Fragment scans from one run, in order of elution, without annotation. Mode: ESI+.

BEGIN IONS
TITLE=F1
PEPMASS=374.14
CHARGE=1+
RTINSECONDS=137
233.081 34
275.089 36
293.066 26
293.100 59
303.086 19
311.075 48
311.113 33
321.095 70
339.069 50
339.106 100
339.143 29
356.084 19
357.079 29
357.118 35
END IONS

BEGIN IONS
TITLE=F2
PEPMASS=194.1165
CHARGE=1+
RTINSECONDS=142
107.048 3
135.043 44
149.059 2
166.086 1
176.070 4
194.117 100
END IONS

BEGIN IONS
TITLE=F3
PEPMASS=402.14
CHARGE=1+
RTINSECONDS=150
261.074 22
275.089 24
289.070 23
303.085 31
307.079 32
321.095 58
331.080 29
339.106 50
349.090 56
349.128 46
367.063 24
367.100 100
367.139 30
385.110 37
END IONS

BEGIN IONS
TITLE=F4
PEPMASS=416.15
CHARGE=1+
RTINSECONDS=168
130.158 40
247.096 30
261.075 28
289.106 31
317.100 45
335.074 37
335.111 75
353.086 29
353.125 42
363.068 32
363.106 89
381.071 52
381.119 100
399.127 38
END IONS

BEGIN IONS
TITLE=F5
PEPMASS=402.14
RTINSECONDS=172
130.158 29
261.074 29
275.090 32
293.101 28
303.085 26
307.080 34
321.095 43
321.132 36
339.106 46
349.090 61
349.127 41
367.100 100
367.138 38
385.108 39
END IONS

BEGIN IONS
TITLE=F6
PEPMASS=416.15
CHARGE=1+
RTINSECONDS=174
130.158 42
229.084 27
233.079 24
247.095 26
289.106 29
317.100 44
335.073 32
335.111 54
353.085 25
353.123 45
363.106 64
381.069 43
381.118 100
399.131 43
END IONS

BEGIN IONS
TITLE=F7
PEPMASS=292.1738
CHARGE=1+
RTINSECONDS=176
82.065 8
110.060 28
114.091 9
124.075 14
125.059 13
128.070 5
142.086 100
160.096 25
184.096 6
239.090 3
239.127 5
256.153 58
257.100 6
274.164 31
END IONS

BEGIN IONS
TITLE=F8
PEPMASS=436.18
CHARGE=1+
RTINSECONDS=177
83.049 4
95.049 3
98.060 12
101.023 5
113.059 4
116.070 100
130.158 5
306.116 9
418.170 17
END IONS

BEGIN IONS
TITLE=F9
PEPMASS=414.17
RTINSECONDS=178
130.158 100
273.073 35
305.100 34
315.084 31
315.121 40
333.095 47
333.132 42
351.107 56
361.089 50
361.129 56
379.097 94
379.144 61
397.107 59
397.150 32
END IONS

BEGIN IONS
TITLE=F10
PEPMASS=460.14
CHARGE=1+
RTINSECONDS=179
130.159 100
315.085 11
319.113 13
333.093 11
347.074 18
361.090 20
361.127 12
379.097 40
379.138 18
397.110 21
407.095 31
407.134 23
425.142 28
443.117 22
END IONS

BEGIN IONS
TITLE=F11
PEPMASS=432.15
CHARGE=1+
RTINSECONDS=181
130.159 100
245.079 31
259.095 30
263.090 32
291.085 32
305.100 40
309.094 30
333.095 39
337.090 44
351.106 56
361.127 31
369.117 49
379.101 72
397.110 92
END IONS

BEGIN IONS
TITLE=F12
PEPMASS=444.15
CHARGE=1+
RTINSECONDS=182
130.158 100
273.110 24
317.102 33
321.095 25
335.112 25
345.096 28
363.104 48
363.143 28
381.118 44
391.098 44
391.139 25
409.108 74
409.151 26
427.121 32
END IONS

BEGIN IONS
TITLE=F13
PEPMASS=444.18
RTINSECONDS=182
130.158 100
275.091 24
303.085 25
317.100 26
335.112 24
345.095 32
345.133 25
363.107 45
367.100 23
381.119 41
391.097 49
391.139 25
409.111 76
427.123 29
END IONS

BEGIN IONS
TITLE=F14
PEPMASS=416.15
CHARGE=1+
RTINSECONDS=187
275.090 32
303.085 33
307.115 35
317.101 52
335.074 31
335.111 77
345.133 33
353.085 32
353.123 50
363.106 67
363.144 44
381.070 38
381.117 100
399.129 34
END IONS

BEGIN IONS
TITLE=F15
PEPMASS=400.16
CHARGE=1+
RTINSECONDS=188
273.111 29
291.122 30
301.105 37
305.100 27
319.080 25
319.116 50
329.100 30
337.094 40
337.127 37
347.111 53
365.084 53
365.122 100
383.095 28
383.136 45
END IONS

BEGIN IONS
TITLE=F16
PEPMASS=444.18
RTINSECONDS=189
241.085 35
259.095 26
273.111 26
317.100 43
345.096 44
345.133 29
349.091 27
363.105 66
373.127 33
381.116 55
391.096 60
391.146 47
409.109 100
427.123 37
END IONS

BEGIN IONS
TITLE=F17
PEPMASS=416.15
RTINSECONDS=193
261.075 24
271.095 26
275.090 34
289.106 28
303.084 27
317.100 35
321.095 32
335.111 55
353.121 38
363.106 70
363.143 28
381.077 31
381.117 100
399.131 34
END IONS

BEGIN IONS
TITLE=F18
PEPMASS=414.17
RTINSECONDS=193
273.075 33
287.090 30
301.105 31
305.101 32
315.121 44
333.096 54
333.127 49
343.116 30
351.107 53
361.088 48
361.129 68
379.097 100
379.143 77
397.108 52
END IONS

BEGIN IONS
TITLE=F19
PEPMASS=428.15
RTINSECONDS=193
217.086 22
259.095 30
287.090 30
301.105 35
315.084 24
329.100 40
329.136 25
347.111 59
365.121 38
375.105 67
375.144 39
393.116 100
393.154 21
411.129 51
END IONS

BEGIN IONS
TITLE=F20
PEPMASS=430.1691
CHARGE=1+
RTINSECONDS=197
289.106 34
303.121 41
331.079 34
331.116 67
349.090 52
349.129 58
359.111 36
367.100 67
367.139 32
377.083 35
377.122 100
395.087 74
395.138 83
413.103 32
END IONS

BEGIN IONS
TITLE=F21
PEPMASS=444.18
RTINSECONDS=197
285.074 28
317.100 34
345.095 37
345.134 25
349.089 35
363.107 51
363.146 36
373.089 26
381.116 44
391.097 65
391.139 33
409.107 100
409.151 30
427.123 34
END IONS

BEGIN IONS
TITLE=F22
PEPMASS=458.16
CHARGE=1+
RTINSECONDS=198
227.105 20
275.091 21
317.101 24
331.116 26
343.099 98
345.095 23
359.112 23
377.121 48
387.105 26
395.133 22
405.118 51
423.084 23
423.132 61
458.162 100
END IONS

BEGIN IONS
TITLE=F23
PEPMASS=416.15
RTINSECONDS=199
233.080 29
275.090 35
307.116 24
317.101 42
321.095 29
335.111 67
335.147 26
345.133 26
353.121 46
363.106 60
363.143 33
381.116 100
381.155 25
399.127 36
END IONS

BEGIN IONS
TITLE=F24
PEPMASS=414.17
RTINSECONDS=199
315.085 30
315.121 48
319.117 34
333.095 59
333.132 46
343.116 29
351.105 53
351.144 34
361.090 45
361.127 66
379.100 100
379.139 78
397.104 44
397.158 37
END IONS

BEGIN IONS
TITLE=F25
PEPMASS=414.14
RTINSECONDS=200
201.089 33
273.110 34
315.084 33
315.120 50
333.095 78
333.132 52
343.116 32
351.105 53
351.143 30
361.089 46
361.127 64
379.100 100
379.138 92
397.105 44
END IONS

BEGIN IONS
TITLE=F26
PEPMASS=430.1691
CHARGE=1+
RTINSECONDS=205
175.075 27
229.084 27
289.105 30
303.121 36
331.116 40
349.089 41
349.127 67
359.111 28
367.094 35
367.142 41
377.076 32
377.123 70
395.093 51
395.136 100
END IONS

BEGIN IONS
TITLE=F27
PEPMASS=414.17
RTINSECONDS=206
273.111 27
315.121 43
333.102 51
333.129 57
343.116 30
351.108 47
351.141 49
361.090 40
361.128 61
379.100 100
379.138 84
397.106 48
397.158 33
414.168 35
END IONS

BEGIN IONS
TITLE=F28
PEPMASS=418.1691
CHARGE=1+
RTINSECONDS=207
101.023 100
116.070 55
134.081 41
173.044 17
188.091 44
206.101 17
288.107 49
319.116 13
337.089 18
337.127 15
365.121 22
383.089 19
383.136 21
400.160 25
END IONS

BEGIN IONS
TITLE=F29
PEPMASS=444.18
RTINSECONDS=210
217.085 34
275.090 35
303.085 36
335.111 35
345.095 38
345.132 48
363.103 71
363.144 45
373.127 38
381.115 60
391.093 79
391.144 64
409.105 100
409.150 57
END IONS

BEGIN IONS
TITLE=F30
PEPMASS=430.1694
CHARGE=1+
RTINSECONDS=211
87.044 28
271.095 29
289.106 32
303.121 34
331.116 52
349.090 35
349.127 64
359.111 37
367.099 31
367.138 37
377.121 77
377.160 28
395.085 51
395.136 100
END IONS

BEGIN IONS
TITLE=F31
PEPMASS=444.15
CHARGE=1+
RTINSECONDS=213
285.111 36
289.105 36
317.101 37
345.096 39
349.089 34
363.105 81
363.143 47
373.127 48
381.115 62
391.095 73
391.142 77
409.104 100
409.150 64
427.121 35
END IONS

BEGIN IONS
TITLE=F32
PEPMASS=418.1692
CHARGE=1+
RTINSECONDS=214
101.023 100
116.070 57
134.081 40
173.044 20
188.091 39
206.102 15
277.106 14
288.106 56
337.127 22
355.099 16
365.121 32
383.090 19
383.136 31
400.157 26
END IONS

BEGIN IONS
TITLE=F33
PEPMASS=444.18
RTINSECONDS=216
317.100 37
335.111 34
345.099 39
345.132 41
349.128 41
363.105 63
363.145 39
373.127 32
381.114 43
391.093 47
391.143 70
409.104 100
409.150 62
427.117 35
END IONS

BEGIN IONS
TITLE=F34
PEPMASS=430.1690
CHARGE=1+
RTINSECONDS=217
275.090 33
289.105 36
331.116 49
335.111 42
349.090 31
349.127 61
359.111 35
367.139 44
377.082 36
377.122 76
377.160 29
395.093 52
395.135 100
413.151 35
END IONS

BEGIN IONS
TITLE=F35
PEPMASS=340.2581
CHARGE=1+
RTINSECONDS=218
96.080 21
113.107 10
114.091 21
209.164 51
226.190 6
227.175 23
259.095 3
277.105 3
305.100 4
305.136 3
322.133 3
322.247 100
323.112 3
340.258 86
END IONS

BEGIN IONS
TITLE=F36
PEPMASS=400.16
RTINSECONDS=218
231.102 29
259.095 36
273.111 31
287.090 27
301.105 36
301.142 27
305.100 30
319.116 55
337.127 51
347.111 57
347.148 40
365.122 100
365.159 32
383.135 50
END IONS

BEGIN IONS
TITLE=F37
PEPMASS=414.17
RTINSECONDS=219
273.111 49
287.126 44
305.099 44
315.121 67
319.117 42
333.095 54
333.132 80
351.111 54
351.140 58
361.127 97
379.100 78
379.137 100
397.102 46
397.156 50
END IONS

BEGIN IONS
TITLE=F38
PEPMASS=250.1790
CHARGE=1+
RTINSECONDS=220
91.054 44
158.117 22
190.048 2
218.044 1
232.096 1
232.132 2
232.169 2
250.179 100
END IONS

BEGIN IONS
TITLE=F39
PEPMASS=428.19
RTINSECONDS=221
243.101 31
287.090 31
319.116 40
329.100 37
329.134 39
333.095 31
347.111 63
347.148 32
365.122 53
375.102 71
375.147 40
393.114 100
393.155 33
411.123 41
END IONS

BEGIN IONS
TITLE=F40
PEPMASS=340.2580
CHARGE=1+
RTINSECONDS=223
96.080 23
113.107 12
114.091 23
209.164 53
226.190 6
227.174 22
259.094 4
287.125 5
305.100 7
305.136 6
322.165 5
322.247 100
323.110 10
340.257 94
END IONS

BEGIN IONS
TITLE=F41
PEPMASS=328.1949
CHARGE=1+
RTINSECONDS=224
87.044 3
89.059 23
103.039 5
103.075 5
117.054 100
133.085 15
161.080 7
177.111 5
247.095 2
275.090 2
293.100 5
293.137 3
311.113 3
311.169 16
END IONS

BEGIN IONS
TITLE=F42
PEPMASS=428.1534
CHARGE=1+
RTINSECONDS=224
287.090 48
301.105 40
305.101 40
329.100 49
347.111 74
347.148 40
357.132 45
365.122 59
375.103 74
375.145 69
393.112 100
393.162 65
411.124 58
428.148 36
END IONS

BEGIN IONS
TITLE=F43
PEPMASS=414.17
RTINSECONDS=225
273.110 34
287.126 31
315.121 54
319.116 35
333.095 34
333.132 58
343.116 31
351.142 42
361.089 30
361.127 79
379.100 68
379.137 100
397.101 33
397.154 45
END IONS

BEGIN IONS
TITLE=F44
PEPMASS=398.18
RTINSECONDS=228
243.101 31
289.105 33
299.126 38
317.100 41
317.137 61
327.121 35
335.115 37
335.148 36
345.095 29
345.132 75
363.105 85
363.143 100
381.111 45
381.160 44
END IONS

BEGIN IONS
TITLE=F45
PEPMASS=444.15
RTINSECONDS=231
229.084 42
299.126 41
335.110 44
345.131 63
349.129 42
363.103 61
363.144 65
373.128 44
381.113 53
391.099 46
391.139 100
409.101 99
409.158 86
427.114 43
END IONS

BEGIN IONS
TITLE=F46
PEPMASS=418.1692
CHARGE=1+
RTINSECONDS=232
147.080 39
217.085 52
231.100 43
259.095 46
277.105 49
305.100 46
319.117 54
323.111 53
337.126 71
355.099 39
365.121 99
383.093 40
383.134 100
400.173 41
END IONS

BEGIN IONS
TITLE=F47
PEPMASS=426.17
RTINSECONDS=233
229.121 28
257.116 29
299.126 38
303.122 33
317.137 30
327.121 36
331.116 31
345.132 50
363.103 35
363.143 43
373.126 76
391.099 48
391.140 100
409.151 50
END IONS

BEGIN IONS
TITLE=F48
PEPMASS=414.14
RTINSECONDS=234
273.111 30
287.126 29
291.120 29
301.105 36
315.121 51
333.094 33
333.131 59
343.116 35
351.107 36
351.142 31
361.127 83
379.099 52
379.137 100
397.155 40
END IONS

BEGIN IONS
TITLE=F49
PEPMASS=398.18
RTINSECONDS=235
243.100 32
257.115 35
271.095 32
275.090 31
299.126 42
317.100 41
317.137 45
335.111 59
345.095 42
345.132 85
363.105 91
363.143 100
381.112 63
381.160 53
END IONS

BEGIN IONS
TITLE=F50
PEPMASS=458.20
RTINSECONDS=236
175.074 35
271.096 38
313.105 33
317.100 35
331.116 38
345.095 40
359.114 40
363.106 34
377.121 70
395.132 51
405.109 67
405.162 51
423.125 100
441.137 58
END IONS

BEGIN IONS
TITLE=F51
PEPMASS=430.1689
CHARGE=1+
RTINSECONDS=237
289.106 37
303.121 29
317.100 34
331.116 47
335.111 29
349.126 69
359.112 28
359.148 29
367.138 34
377.121 73
377.166 35
395.092 29
395.132 100
413.146 31
END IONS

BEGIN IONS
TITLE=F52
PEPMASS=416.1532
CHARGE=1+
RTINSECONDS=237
275.090 29
303.121 30
317.101 30
317.137 37
321.095 42
335.111 58
335.147 32
345.132 35
353.122 51
363.105 55
363.143 64
381.114 100
381.162 39
399.124 41
END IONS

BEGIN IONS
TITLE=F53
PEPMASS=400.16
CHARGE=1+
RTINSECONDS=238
241.122 24
259.095 24
277.106 32
301.105 34
301.142 28
305.099 29
319.116 58
319.153 28
337.127 45
347.111 59
347.148 44
365.121 100
365.158 42
383.131 44
END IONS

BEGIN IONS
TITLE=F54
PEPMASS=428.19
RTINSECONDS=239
301.105 35
319.116 38
329.099 42
329.137 46
333.092 35
347.111 66
347.148 39
357.132 41
365.120 58
375.105 59
375.143 74
393.112 100
393.163 56
411.121 49
END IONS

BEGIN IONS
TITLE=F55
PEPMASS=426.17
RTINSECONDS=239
215.106 30
257.116 29
285.111 37
299.126 28
313.106 31
327.121 38
345.095 28
345.132 50
363.146 48
373.127 58
373.169 31
391.091 51
391.140 100
409.152 48
END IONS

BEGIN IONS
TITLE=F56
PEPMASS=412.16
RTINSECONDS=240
199.111 25
271.095 25
303.121 27
313.105 34
313.142 34
317.100 29
331.116 62
341.137 25
349.127 56
359.110 52
359.147 53
377.119 100
377.167 47
395.131 64
END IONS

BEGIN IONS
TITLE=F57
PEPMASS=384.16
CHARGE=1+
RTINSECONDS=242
243.101 43
247.095 24
257.116 27
285.111 44
289.106 36
303.121 72
321.132 51
331.116 68
331.153 45
349.090 44
349.126 100
349.164 35
367.099 25
367.137 80
END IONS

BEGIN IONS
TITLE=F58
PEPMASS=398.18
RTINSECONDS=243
257.118 31
271.096 29
299.126 49
303.085 29
317.100 64
317.137 53
335.110 49
335.148 38
345.095 42
345.132 75
363.105 88
363.143 100
381.110 49
381.157 71
END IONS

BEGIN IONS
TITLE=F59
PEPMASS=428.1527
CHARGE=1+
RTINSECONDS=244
255.101 33
287.090 33
287.127 34
301.105 41
329.099 34
329.137 45
347.111 70
347.148 53
365.121 62
375.103 45
375.144 81
393.111 100
393.161 66
411.120 50
END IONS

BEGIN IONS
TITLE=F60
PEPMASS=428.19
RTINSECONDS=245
287.126 38
315.084 41
319.116 35
329.137 44
333.095 39
347.111 71
347.148 44
357.132 44
365.120 61
375.102 67
375.145 62
393.110 100
393.162 81
411.120 50
END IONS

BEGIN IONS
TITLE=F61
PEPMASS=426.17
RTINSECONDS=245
243.100 26
285.110 31
299.126 24
327.121 37
345.095 27
345.132 56
355.116 25
363.104 28
363.143 37
373.126 70
373.165 25
391.099 42
391.141 100
409.152 46
END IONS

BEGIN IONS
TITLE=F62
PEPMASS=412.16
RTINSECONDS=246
243.100 31
285.111 32
289.107 28
303.121 29
313.105 35
317.101 34
331.116 56
331.153 40
349.127 57
359.111 65
359.148 53
377.121 100
377.159 66
395.131 69
END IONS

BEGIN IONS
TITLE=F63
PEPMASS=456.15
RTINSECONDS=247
255.100 31
283.096 36
301.106 32
315.120 40
339.121 34
343.117 35
357.132 44
375.105 35
375.145 59
393.115 34
403.137 73
421.107 49
421.154 100
439.168 40
END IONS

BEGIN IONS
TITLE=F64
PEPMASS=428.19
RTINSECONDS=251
301.105 48
315.121 40
319.116 35
329.137 37
333.095 47
347.110 60
347.148 69
357.132 39
365.119 66
375.099 56
375.145 83
393.115 100
393.153 94
411.123 54
END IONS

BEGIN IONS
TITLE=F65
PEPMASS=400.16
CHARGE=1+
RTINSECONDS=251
231.101 26
259.095 26
273.111 24
277.105 28
301.141 23
305.100 28
319.116 55
319.152 24
337.127 39
347.111 47
347.148 40
365.121 100
365.159 41
383.130 36
END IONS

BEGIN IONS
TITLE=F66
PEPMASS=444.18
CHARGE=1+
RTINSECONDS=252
217.086 36
229.121 36
285.110 37
303.121 41
331.116 43
345.132 57
349.128 45
363.105 44
363.143 72
381.112 49
391.098 38
391.138 84
409.109 83
409.156 100
END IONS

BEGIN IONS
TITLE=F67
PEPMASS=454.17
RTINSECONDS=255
257.116 30
285.109 24
299.126 27
327.120 32
341.100 28
359.112 35
373.126 68
383.148 24
391.135 43
401.119 47
401.162 35
419.127 100
419.172 40
437.138 54
END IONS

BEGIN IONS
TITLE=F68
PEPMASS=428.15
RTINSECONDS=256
273.111 34
287.090 33
319.116 34
329.137 43
333.095 34
347.111 48
347.147 50
365.120 48
375.104 47
375.142 89
393.115 100
393.153 75
411.118 51
411.164 37
END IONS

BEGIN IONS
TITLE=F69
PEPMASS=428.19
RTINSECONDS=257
257.116 41
287.126 46
301.142 46
315.121 51
329.137 62
347.111 58
347.148 74
357.132 47
365.119 66
375.100 53
375.144 96
393.115 91
393.153 100
411.119 52
END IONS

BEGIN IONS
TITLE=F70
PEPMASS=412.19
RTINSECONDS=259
271.096 29
303.121 32
313.105 33
313.142 31
317.100 32
331.116 59
331.153 45
349.126 52
359.110 44
359.148 61
377.121 100
377.159 67
395.128 64
395.171 27
END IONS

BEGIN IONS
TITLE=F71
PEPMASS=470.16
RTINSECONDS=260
285.111 38
329.100 43
343.117 43
361.127 38
371.149 63
389.116 63
389.158 44
399.142 42
407.128 63
417.106 74
417.163 61
435.117 100
435.178 69
470.153 40
END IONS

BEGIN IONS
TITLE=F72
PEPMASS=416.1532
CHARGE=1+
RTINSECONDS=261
117.054 60
275.126 47
303.084 47
317.137 50
321.095 45
335.111 65
335.148 69
345.132 54
353.121 73
363.106 59
363.143 93
381.116 100
381.153 98
399.121 50
END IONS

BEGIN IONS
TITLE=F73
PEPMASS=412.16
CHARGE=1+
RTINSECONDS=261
271.095 27
303.121 28
313.105 33
313.141 35
317.100 33
331.116 50
331.152 37
341.137 28
349.126 50
359.110 49
359.148 65
377.121 100
377.160 75
395.129 62
END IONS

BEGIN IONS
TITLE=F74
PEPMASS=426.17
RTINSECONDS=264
285.110 27
299.126 23
303.120 25
313.105 25
327.121 31
327.158 23
331.116 28
345.132 42
345.169 24
363.143 54
373.127 68
391.136 100
391.177 27
409.148 53
END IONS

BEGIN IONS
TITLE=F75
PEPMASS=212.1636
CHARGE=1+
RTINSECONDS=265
81.070 6
87.044 11
93.070 7
97.064 100
97.101 4
107.085 7
109.101 20
125.096 5
135.080 4
149.132 5
159.116 6
177.127 11
195.137 53
212.164 60
END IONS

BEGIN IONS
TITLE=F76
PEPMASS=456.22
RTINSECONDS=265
165.102 36
297.111 39
315.121 40
343.116 100
357.129 33
361.130 32
371.111 51
375.144 39
389.122 42
403.135 53
407.134 35
421.106 32
421.152 68
439.166 31
END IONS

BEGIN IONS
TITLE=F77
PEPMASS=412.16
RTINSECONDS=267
271.131 28
299.127 28
303.121 29
313.105 33
313.142 37
331.116 58
331.152 39
341.138 30
349.127 57
359.110 39
359.147 64
377.121 100
377.159 85
395.129 85
END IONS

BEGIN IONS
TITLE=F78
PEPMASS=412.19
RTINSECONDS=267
289.106 31
313.105 35
313.142 33
317.131 28
331.115 43
331.153 43
349.126 45
349.164 29
359.113 41
359.149 60
377.121 100
377.159 74
395.127 65
395.170 31
END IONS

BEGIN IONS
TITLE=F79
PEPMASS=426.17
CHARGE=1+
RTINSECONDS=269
285.111 27
299.126 29
313.106 19
317.137 25
327.121 30
331.116 29
345.132 41
345.169 21
363.143 41
373.125 57
373.170 28
391.137 100
391.177 27
409.147 45
END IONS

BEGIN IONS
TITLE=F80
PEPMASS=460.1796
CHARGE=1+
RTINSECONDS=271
89.059 34
91.054 21
117.054 100
133.085 24
161.080 9
198.127 30
319.116 8
361.127 7
365.123 8
379.138 12
393.115 6
407.128 12
425.142 12
460.174 7
END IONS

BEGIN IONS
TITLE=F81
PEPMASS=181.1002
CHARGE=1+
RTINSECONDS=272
103.054 3
115.054 2
141.069 7
153.069 11
164.070 3
165.069 34
166.077 78
179.085 11
181.100 100
END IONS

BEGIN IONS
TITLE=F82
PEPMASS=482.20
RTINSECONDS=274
91.054 70
181.100 11
198.127 100
297.109 3
323.126 3
341.099 5
341.137 3
355.116 4
355.153 5
401.158 8
429.111 5
429.155 7
447.123 8
447.169 8
END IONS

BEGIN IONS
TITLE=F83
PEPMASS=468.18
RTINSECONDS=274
91.054 80
181.100 12
198.127 100
281.116 8
327.121 8
341.137 10
359.111 9
369.132 12
387.144 17
397.126 10
405.153 12
415.137 13
433.148 25
451.157 11
END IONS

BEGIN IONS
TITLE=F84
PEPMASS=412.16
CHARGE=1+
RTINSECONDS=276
91.054 38
198.126 40
285.111 33
313.105 38
331.117 55
331.147 51
349.126 60
359.109 58
359.149 59
377.121 100
377.159 82
395.128 66
395.179 35
412.163 31
END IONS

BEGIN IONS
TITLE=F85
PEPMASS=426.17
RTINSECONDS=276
91.054 66
198.127 80
285.111 27
299.126 31
327.121 48
331.116 32
345.132 61
363.142 52
373.126 54
373.164 31
391.097 23
391.137 100
391.177 29
409.149 49
END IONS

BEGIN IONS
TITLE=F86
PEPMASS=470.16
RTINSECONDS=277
91.054 73
198.127 100
315.122 10
329.138 11
343.115 11
343.153 11
371.110 11
371.148 14
389.116 15
389.163 18
407.131 11
417.156 19
435.125 25
435.175 19
END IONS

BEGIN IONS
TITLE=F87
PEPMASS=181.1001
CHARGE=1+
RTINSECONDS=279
103.054 3
115.054 2
141.069 7
153.069 9
165.069 31
166.077 77
179.085 11
181.100 100
END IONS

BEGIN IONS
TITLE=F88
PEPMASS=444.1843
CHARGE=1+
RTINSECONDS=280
91.054 49
198.127 38
303.121 34
317.100 37
331.116 49
345.131 58
349.127 35
363.104 33
363.142 75
373.125 36
377.122 41
381.159 38
391.136 100
409.148 100
END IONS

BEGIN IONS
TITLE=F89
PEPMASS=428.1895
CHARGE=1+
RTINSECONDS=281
259.095 31
269.116 31
315.121 32
329.136 47
333.132 36
347.111 38
347.148 63
357.131 36
365.120 39
365.161 38
375.142 80
393.115 64
393.153 100
411.170 35
END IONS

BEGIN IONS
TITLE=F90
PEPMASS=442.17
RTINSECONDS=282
315.121 45
333.132 43
343.119 44
343.151 48
347.110 49
361.126 68
361.161 53
371.147 43
379.137 73
389.115 68
389.163 81
407.124 100
407.170 71
425.139 66
END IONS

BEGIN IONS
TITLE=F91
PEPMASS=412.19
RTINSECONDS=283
303.121 32
313.142 38
317.100 44
331.115 48
331.153 56
341.137 31
349.126 56
349.164 30
359.110 38
359.148 80
377.121 95
377.159 100
395.126 58
395.178 41
END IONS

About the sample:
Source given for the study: environmental samples
Acquired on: Q Exactive
Setting: Amazon rain-forest soil
Extract: solid phase extraction (PPL), methanol
Material: soil dissolved organic matter
Method: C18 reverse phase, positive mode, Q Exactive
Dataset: Soil DOM
MassIVE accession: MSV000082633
